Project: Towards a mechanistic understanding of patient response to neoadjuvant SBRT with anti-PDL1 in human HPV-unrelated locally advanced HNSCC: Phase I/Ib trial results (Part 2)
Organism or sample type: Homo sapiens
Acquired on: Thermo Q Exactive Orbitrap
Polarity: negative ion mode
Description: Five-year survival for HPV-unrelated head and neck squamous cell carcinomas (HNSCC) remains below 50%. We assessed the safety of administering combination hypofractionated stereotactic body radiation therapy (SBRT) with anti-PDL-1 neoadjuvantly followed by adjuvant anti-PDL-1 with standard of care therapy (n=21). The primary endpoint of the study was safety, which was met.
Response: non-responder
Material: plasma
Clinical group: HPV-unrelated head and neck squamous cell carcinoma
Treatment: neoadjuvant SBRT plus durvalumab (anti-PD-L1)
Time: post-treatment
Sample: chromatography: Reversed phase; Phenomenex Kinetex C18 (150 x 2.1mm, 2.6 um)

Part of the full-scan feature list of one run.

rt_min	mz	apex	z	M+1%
1.78	140.985	3.8e4	-	-
1.78	397.169	3.5e4	-	-
1.78	237.077	3.2e4	-	-
1.78	139.075	3.1e4	-	-
1.78	446.291	2.9e4	-	-
1.78	193.034	2.6e4	-	-
1.78	127.111	2.5e4	-	-
1.78	162.933	2.1e4	-	-
1.78	126.055	1.8e4	-	-
1.78	148.949	1.8e4	-	-
1.78	180.972	1.7e4	-	-
1.78	287.062	1.7e4	-	-
1.78	281.139	1.5e4	-	-
1.79	201.112	1.7e5	-	-
1.79	321.147	7.0e4	-	-
1.79	209.081	4.8e4	-	-
1.79	269.012	3.5e4	-	-
1.79	223.100	2.8e4	-	-
1.79	313.120	2.5e4	-	-
1.79	341.003	2.4e4	-	-
1.79	169.122	1.6e4	-	-
1.79	227.038	1.7e5	-	-
1.79	345.050	9.0e4	1	19
1.79	493.244	6.4e4	-	-
1.79	363.060	6.2e4	-	-
1.79	141.091	5.1e4	-	-
1.79	256.973	3.2e4	-	-
1.79	323.162	2.3e4	-	-
1.79	76.968	2.1e4	-	-
1.79	307.052	1.8e4	-	-
1.79	288.182	1.7e4	-	-
1.79	222.066	1.5e4	-	-
1.79	157.011	1.4e4	-	-
1.80	280.124	1.2e5	-	-
1.80	149.096	8.5e4	-	-
1.80	300.044	6.1e4	-	-
1.80	486.138	5.7e4	-	-
1.80	225.113	5.5e4	-	-
1.80	301.041	4.9e4	-	-
1.80	267.072	4.9e4	-	-
1.80	377.021	3.9e4	-	-
1.80	297.065	3.0e4	-	-
1.80	399.186	2.7e4	-	-
1.80	155.081	2.6e4	-	-
1.80	226.145	1.9e4	-	-
1.80	307.065	1.5e4	-	-
1.80	611.379	1.4e4	-	-
1.80	311.150	1.2e4	-	-
1.80	221.067	1.3e5	-	-
1.80	371.190	1.1e5	1	29
1.80	269.628	5.1e4	-	-
1.80	273.171	3.7e4	-	-
1.80	167.107	3.0e4	-	-
1.80	96.958	2.9e4	-	-
1.80	168.102	2.9e4	-	-
1.80	287.150	2.6e4	-	-
1.80	359.171	1.8e4	-	-
1.80	339.003	1.6e4	-	-
1.81	514.133	1.7e5	-	-
1.81	498.289	1.6e5	1	35
1.81	485.106	5.0e4	-	-
1.81	427.216	4.4e4	-	-
1.81	443.141	4.0e4	1	28
1.81	211.097	3.6e4	-	-
1.81	590.346	2.0e4	-	-
1.82	146.024	1.7e5	-	-
1.82	528.148	8.5e4	1	28
1.82	237.113	5.8e4	-	-
1.82	437.161	4.7e4	-	-
1.82	276.054	2.5e4	-	-
1.82	295.155	2.3e4	-	-
1.82	153.055	2.2e4	-	-
1.82	302.073	1.6e4	-	-
1.82	329.109	1.5e4	-	-
1.82	127.014	1.3e4	-	-
1.82	189.066	1.3e4	-	-
1.82	329.197	1.2e4	-	-
1.82	399.919	1.1e4	-	-
1.82	99.924	9.8e3	-	-
1.82	279.048	9.1e3	-	-
1.82	149.060	1.6e5	1	8
1.82	167.085	9.2e4	-	-
1.82	309.074	7.7e4	-	-
1.82	481.171	6.8e4	-	-
1.82	193.086	3.0e4	-	-
1.82	183.138	2.9e4	-	-
1.82	162.019	2.9e4	-	-
1.82	165.091	2.1e4	-	-
1.83	253.108	3.5e4	-	-
1.84	395.190	8.6e4	-	-
1.84	300.100	7.8e4	-	-
1.84	507.223	6.0e4	-	-
1.84	195.102	1.8e4	-	-
1.84	287.186	1.6e4	-	-
1.86	187.133	1.4e5	-	-
1.86	290.197	1.4e5	-	-
1.86	304.213	1.1e5	-	-
1.86	239.128	7.7e4	-	-
1.86	251.128	6.0e4	-	-
1.86	213.149	4.9e4	-	-
